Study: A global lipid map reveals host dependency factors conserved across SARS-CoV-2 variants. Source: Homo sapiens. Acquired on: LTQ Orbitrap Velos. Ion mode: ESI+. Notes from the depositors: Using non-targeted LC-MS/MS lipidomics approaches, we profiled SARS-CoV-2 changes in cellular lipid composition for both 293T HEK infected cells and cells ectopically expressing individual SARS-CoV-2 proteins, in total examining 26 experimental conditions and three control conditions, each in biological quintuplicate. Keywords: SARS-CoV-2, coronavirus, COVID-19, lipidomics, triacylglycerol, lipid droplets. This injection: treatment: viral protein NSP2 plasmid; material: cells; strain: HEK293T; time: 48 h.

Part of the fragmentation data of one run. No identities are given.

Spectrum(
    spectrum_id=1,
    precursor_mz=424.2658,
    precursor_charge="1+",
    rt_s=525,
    ions=[(225.138,38.4),(301.211,100.0),(329.235,9.1),(406.500,2.7),(407.413,3.6)]
)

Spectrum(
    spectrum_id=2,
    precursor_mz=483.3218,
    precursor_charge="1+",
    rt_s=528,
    ions=[(125.040,9.3),(130.104,13.6),(171.209,20.2),(197.189,7.8),(221.182,6.9),(227.178,73.1),(259.045,10.9),(268.327,9.7),(279.322,6.2),(309.790,6.3),(318.949,8.2),(327.171,6.6),(351.305,11.3),(371.209,10.5),(398.061,7.6),(401.192,12.0),(405.241,6.5),(423.303,19.9),(425.399,37.9),(442.711,7.5),(465.067,10.0),(466.300,100.0)]
)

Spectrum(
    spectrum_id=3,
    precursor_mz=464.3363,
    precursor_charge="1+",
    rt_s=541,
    ions=[(134.058,2.5),(186.126,2.2),(192.049,3.1),(197.148,3.7),(246.184,2.2),(300.245,3.0),(302.321,5.2),(310.383,20.6),(351.247,2.1),(375.768,2.4),(377.253,87.8),(403.367,3.4),(405.457,4.3),(406.424,3.9),(435.163,2.7),(436.529,2.2),(446.363,100.0),(447.327,19.6),(453.015,2.5)]
)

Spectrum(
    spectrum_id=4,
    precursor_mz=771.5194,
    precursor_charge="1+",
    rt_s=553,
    ions=[(355.902,5.5),(363.270,3.7),(364.404,3.0),(419.276,6.1),(420.306,3.5),(466.949,4.8),(529.289,55.1),(530.220,100.0),(579.596,3.7),(584.088,3.5),(585.370,13.7),(586.396,13.3),(607.237,7.0),(634.032,3.5),(642.424,29.1),(677.774,3.3),(679.389,3.0),(688.224,7.3),(689.198,20.0),(702.997,5.8),(711.856,5.1),(754.704,9.2)]
)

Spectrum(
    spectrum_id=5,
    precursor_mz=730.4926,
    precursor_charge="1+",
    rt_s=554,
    ions=[(177.158,3.4),(299.315,4.9),(353.198,4.4),(379.340,6.8),(471.181,2.7),(489.188,9.7),(503.430,4.4),(527.372,12.3),(544.562,12.2),(545.251,38.2),(583.336,47.9),(599.542,9.3),(600.769,62.3),(601.381,81.3),(602.255,2.7),(625.548,2.6),(639.440,8.8),(656.944,7.3),(669.632,3.3),(695.615,9.2),(711.711,6.8),(713.523,100.0)]
)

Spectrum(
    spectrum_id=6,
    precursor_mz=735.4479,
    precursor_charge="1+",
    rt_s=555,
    ions=[(184.141,0.7),(301.220,2.6),(329.391,0.6),(427.477,1.5),(435.428,1.1),(446.875,0.7),(457.309,17.0),(458.409,1.6),(543.376,0.6),(592.314,0.6),(611.699,0.6),(639.437,1.9),(648.320,0.7),(653.194,1.1),(661.346,8.0),(662.424,1.6),(676.433,0.6),(678.353,0.6),(716.662,1.4),(717.637,0.7),(735.443,100.0)]
)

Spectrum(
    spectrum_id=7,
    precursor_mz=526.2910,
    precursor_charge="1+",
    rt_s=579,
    ions=[(167.981,25.9),(185.991,2.7),(465.238,100.0),(483.251,5.0),(526.291,94.6)]
)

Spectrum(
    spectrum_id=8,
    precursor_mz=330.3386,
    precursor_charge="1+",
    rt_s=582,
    ions=[(106.039,14.7),(123.092,4.5),(128.974,5.2),(248.906,4.5),(263.180,7.3),(268.234,82.9),(269.265,100.0),(270.050,13.8),(286.282,17.0),(298.250,9.2),(311.789,45.2),(313.062,4.9)]
)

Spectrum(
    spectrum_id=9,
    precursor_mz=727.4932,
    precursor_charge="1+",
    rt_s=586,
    ions=[(283.330,2.8),(312.313,4.5),(364.324,100.0),(365.356,6.7),(386.452,3.8),(451.016,2.7),(482.260,2.3),(505.358,2.6),(509.165,2.4),(629.588,6.4),(641.994,2.8),(643.174,4.1),(645.251,12.2),(652.869,8.9),(667.438,13.0),(668.397,6.5),(669.445,7.3),(673.978,2.6),(681.352,3.7),(683.342,5.0),(684.569,4.4),(710.400,4.5)]
)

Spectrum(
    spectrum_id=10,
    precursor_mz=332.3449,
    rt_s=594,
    ions=[(88.100,7.9),(108.057,6.8),(122.090,100.0),(136.097,10.4),(234.928,12.7),(253.266,7.5),(272.054,37.3),(287.283,25.9),(289.010,13.7),(297.275,2.6),(314.358,86.2),(315.327,4.4)]
)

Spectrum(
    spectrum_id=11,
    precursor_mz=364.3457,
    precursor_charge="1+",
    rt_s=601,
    ions=[(272.311,100.0),(272.920,3.4),(290.330,68.3),(344.419,2.8),(345.392,17.0),(346.388,59.2)]
)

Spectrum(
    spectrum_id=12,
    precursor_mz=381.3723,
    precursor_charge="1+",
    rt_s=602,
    ions=[(96.018,56.9),(100.010,56.7),(120.054,58.3),(128.890,58.7),(128.954,71.0),(148.815,64.3),(162.028,60.8),(207.777,56.1),(265.104,75.1),(312.185,59.8),(340.880,61.2),(342.393,100.0)]
)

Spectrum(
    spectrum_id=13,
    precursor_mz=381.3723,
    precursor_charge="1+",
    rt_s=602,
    ions=[(209.126,2.4),(210.263,2.4),(249.210,3.1),(298.933,2.8),(312.928,2.5),(321.295,9.6),(322.370,2.0),(325.341,3.0),(346.391,21.5),(363.380,41.8),(364.370,100.0),(365.281,2.9),(372.088,2.1)]
)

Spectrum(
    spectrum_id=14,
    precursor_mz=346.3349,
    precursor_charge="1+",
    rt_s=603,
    ions=[(81.046,4.3),(96.053,2.8),(97.107,5.1),(98.101,3.7),(99.057,3.7),(121.060,8.0),(123.061,3.0),(129.077,3.2),(135.122,9.6),(136.129,2.9),(149.099,4.4),(150.191,3.5),(158.170,4.4),(164.178,2.7),(172.159,3.1),(253.246,11.5),(254.284,39.7),(271.253,26.9),(272.269,100.0),(290.262,13.8),(298.306,2.6),(328.312,6.0)]
)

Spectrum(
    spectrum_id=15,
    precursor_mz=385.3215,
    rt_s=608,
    ions=[(324.328,100.0),(385.321,81.9)]
)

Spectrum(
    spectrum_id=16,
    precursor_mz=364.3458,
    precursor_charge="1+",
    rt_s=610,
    ions=[(248.220,2.2),(254.290,23.9),(270.265,3.3),(271.262,23.2),(272.275,100.0),(290.293,68.2),(345.334,16.4),(346.322,60.5)]
)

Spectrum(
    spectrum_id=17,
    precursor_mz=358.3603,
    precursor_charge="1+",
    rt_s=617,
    ions=[(106.077,3.9),(107.110,3.4),(131.069,3.2),(210.126,3.6),(232.122,3.5),(246.298,3.6),(266.263,11.1),(268.277,35.5),(284.301,4.2),(298.228,6.4),(299.198,7.6),(312.310,10.7),(316.321,4.2),(338.658,4.1),(339.337,100.0),(340.285,31.6),(341.215,4.2)]
)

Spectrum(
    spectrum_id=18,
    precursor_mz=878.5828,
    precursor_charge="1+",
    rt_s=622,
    ions=[(471.254,10.7),(527.339,34.3),(577.733,6.5),(579.635,4.3),(581.185,7.0),(583.489,8.5),(605.645,8.1),(619.356,4.8),(637.240,27.2),(675.353,19.1),(693.176,87.1),(693.830,3.9),(731.455,91.3),(747.459,7.3),(748.820,61.9),(749.442,100.0),(787.596,18.4),(804.666,12.0),(805.489,21.0),(818.204,4.0),(843.507,23.7),(861.562,4.4)]
)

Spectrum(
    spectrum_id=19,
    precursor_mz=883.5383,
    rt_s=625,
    ions=[(443.207,7.0),(527.286,4.8),(575.427,9.3),(605.352,100.0),(606.249,32.8),(661.454,66.7),(662.469,20.9),(798.234,5.6),(802.172,5.0),(823.431,5.5)]
)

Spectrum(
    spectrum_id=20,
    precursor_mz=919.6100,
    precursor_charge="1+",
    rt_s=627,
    ions=[(401.380,15.4),(439.418,22.5),(519.515,15.8),(548.591,24.6),(617.434,12.6),(658.784,23.6),(733.667,80.8),(773.555,25.0),(779.321,21.5),(801.418,50.5),(817.688,15.7),(832.367,21.4),(833.111,33.4),(834.562,42.1),(835.373,22.9),(837.373,100.0),(844.156,24.6),(845.781,11.0),(861.448,21.5),(894.329,10.2),(901.051,37.2),(901.739,86.0)]
)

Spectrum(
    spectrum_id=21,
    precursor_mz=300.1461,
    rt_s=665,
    ions=[(92.985,0.6),(106.117,0.6),(107.861,0.7),(115.061,0.6),(119.949,0.6),(135.177,0.6),(171.011,0.6),(232.819,0.6),(268.266,2.0),(269.266,0.7),(282.245,1.2),(282.277,0.7),(300.147,100.0)]
)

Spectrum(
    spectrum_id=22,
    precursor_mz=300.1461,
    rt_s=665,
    ions=[(150.117,15.4),(183.109,9.8),(187.153,9.0),(211.259,11.2),(218.013,2.7),(225.029,4.4),(227.115,23.7),(228.257,3.4),(229.169,8.1),(239.273,28.9),(240.273,13.7),(242.006,3.4),(243.148,9.4),(249.276,8.5),(254.240,6.2),(256.156,5.8),(258.224,11.1),(258.877,7.6),(268.234,100.0),(273.309,18.3),(282.221,89.0),(283.207,95.8)]
)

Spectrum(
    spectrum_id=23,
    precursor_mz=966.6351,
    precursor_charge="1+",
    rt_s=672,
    ions=[(472.393,27.8),(659.087,54.5),(660.430,46.2),(671.551,31.4),(682.485,26.3),(759.218,28.0),(785.566,32.4),(823.402,56.0),(837.637,87.5),(854.729,28.7),(861.936,45.6),(875.777,40.6),(880.823,74.8),(881.527,52.1),(884.029,71.2),(893.373,82.3),(908.811,55.2),(931.280,100.0),(931.888,73.5),(932.929,33.5),(948.989,73.9),(949.828,59.6)]
)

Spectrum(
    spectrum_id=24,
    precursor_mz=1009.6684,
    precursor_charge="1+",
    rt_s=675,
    ions=[(357.113,20.4),(649.544,31.9),(703.400,23.3),(764.593,33.3),(782.424,25.3),(820.433,39.8),(838.595,35.6),(861.698,18.0),(875.742,37.7),(876.785,18.9),(887.566,17.9),(893.746,27.8),(894.601,23.7),(924.353,23.5),(927.523,59.5),(932.861,26.9),(933.718,27.1),(941.846,30.6),(951.092,66.9),(951.869,100.0),(973.780,27.5),(977.767,24.9)]
)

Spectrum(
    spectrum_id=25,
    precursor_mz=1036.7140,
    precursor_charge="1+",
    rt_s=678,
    ions=[(311.245,6.5),(355.414,10.9),(385.423,8.0),(397.284,6.7),(484.555,6.7),(547.379,7.5),(617.325,8.3),(708.717,7.7),(729.532,9.0),(766.424,7.7),(819.601,20.1),(837.620,19.0),(875.627,17.7),(876.534,12.2),(893.712,6.9),(931.703,11.7),(951.710,21.0),(954.693,12.6),(974.366,6.9),(978.602,6.6),(1018.744,29.7),(1019.843,100.0)]
)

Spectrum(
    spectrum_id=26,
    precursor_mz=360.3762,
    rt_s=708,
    ions=[(129.005,9.2),(177.202,23.5),(239.117,13.7),(272.257,14.6),(275.112,9.3),(278.070,31.9),(282.334,18.7),(286.325,30.7),(288.276,8.5),(289.156,12.7),(300.230,7.9),(302.132,13.0),(303.036,12.2),(343.362,37.8),(360.380,100.0)]
)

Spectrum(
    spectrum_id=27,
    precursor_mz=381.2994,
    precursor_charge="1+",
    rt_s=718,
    ions=[(381.262,2.7),(381.301,100.0),(381.351,71.8)]
)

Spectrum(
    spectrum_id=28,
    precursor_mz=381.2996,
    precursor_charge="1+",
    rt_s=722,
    ions=[(380.265,1.3),(380.282,1.6),(380.312,2.6),(380.352,100.0),(381.212,0.9),(381.228,0.7),(381.260,1.5),(381.302,48.8),(381.357,25.0)]
)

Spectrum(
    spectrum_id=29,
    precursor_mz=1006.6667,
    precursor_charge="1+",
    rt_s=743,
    ions=[(543.316,9.4),(599.315,26.9),(652.494,3.8),(653.257,22.0),(655.471,3.5),(675.418,6.9),(691.201,9.1),(708.204,9.7),(709.227,53.7),(711.862,4.4),(731.434,22.1),(747.378,14.3),(763.327,4.3),(764.236,27.5),(765.243,100.0),(803.419,16.0),(819.213,5.6),(819.936,8.0),(821.079,61.6),(859.492,3.1),(877.097,3.5),(933.386,3.2)]
)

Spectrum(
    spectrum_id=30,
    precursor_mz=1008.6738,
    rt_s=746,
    ions=[(600.399,20.0),(654.267,33.0),(655.324,10.5),(675.380,13.2),(709.229,47.0),(709.991,18.5),(710.724,18.7),(711.389,44.0),(731.475,19.6),(733.475,24.9),(748.435,19.2),(764.329,14.5),(765.749,35.0),(766.557,89.6),(767.461,79.6),(805.258,14.1),(821.279,9.8),(822.534,100.0),(823.420,80.2),(897.698,56.7),(919.640,10.2),(923.363,18.2)]
)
